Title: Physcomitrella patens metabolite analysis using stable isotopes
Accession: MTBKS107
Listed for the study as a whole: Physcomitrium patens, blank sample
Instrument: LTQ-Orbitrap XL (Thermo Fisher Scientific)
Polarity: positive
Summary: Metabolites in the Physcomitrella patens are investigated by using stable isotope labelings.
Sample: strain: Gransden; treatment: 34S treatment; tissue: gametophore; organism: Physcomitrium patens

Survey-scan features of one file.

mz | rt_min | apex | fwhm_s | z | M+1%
1081.451 | 24.75 | 2.0e5 | 9 | 1 | 58
636.305 | 24.75 | 1.3e5 | 17 | - | -
635.241 | 24.79 | 3.7e5 | 25 | 1 | 40
464.213 | 24.79 | 3.0e5 | 9 | 1 | 18
429.176 | 24.79 | 2.6e5 | 11 | 1 | 20
635.312 | 24.79 | 2.5e5 | 21 | 1 | 46
1062.492 | 24.79 | 2.4e5 | 8 | 1 | 55
515.249 | 24.79 | 2.4e5 | 11 | 1 | 21
607.240 | 24.79 | 1.8e5 | 10 | 1 | 26
718.308 | 24.79 | 1.6e5 | 9 | 1 | 46
181.122 | 24.79 | 1.5e5 | 11 | - | -
617.261 | 24.82 | 5.6e5 | 23 | - | -
422.670 | 24.82 | 3.9e5 | 8 | - | -
844.334 | 24.82 | 3.0e5 | 10 | 1 | 40
424.170 | 24.82 | 1.3e5 | 10 | - | -
366.191 | 24.85 | 3.6e5 | 10 | 1 | 17
680.329 | 24.85 | 2.7e5 | 23 | 1 | 42
312.144 | 24.85 | 2.3e5 | 10 | - | -
633.360 | 24.85 | 1.2e5 | 10 | 1 | 32
269.226 | 24.89 | 3.2e5 | 10 | - | -
636.245 | 24.89 | 1.9e5 | 25 | - | -
1205.576 | 24.89 | 1.3e5 | 10 | - | -
345.099 | 24.92 | 2.9e5 | 28 | 2 | 35
689.191 | 24.92 | 2.3e5 | 12 | 1 | 44
635.351 | 24.92 | 1.7e5 | 18 | - | -
635.191 | 24.92 | 1.6e5 | 26 | - | -
635.182 | 24.92 | 1.5e5 | 10 | 1 | 40
635.365 | 24.92 | 1.5e5 | 10 | 1 | 34
979.865 | 24.92 | 1.4e5 | 19 | 2 | 62
635.383 | 24.92 | 1.3e5 | 14 | - | -
748.319 | 24.95 | 4.5e5 | 8 | 1 | 38
635.335 | 24.95 | 1.4e5 | 8 | - | -
223.133 | 24.95 | 1.4e5 | 10 | - | -
710.302 | 24.99 | 6.8e5 | 21 | 1 | 37
489.197 | 24.99 | 2.1e5 | 10 | - | -
653.282 | 24.99 | 1.6e5 | 26 | 1 | 37
650.375 | 24.99 | 1.4e5 | 10 | - | -
238.165 | 24.99 | 1.4e5 | 11 | - | -
506.224 | 24.99 | 1.2e5 | 10 | - | -
367.139 | 25.02 | 5.4e5 | 11 | 1 | 19
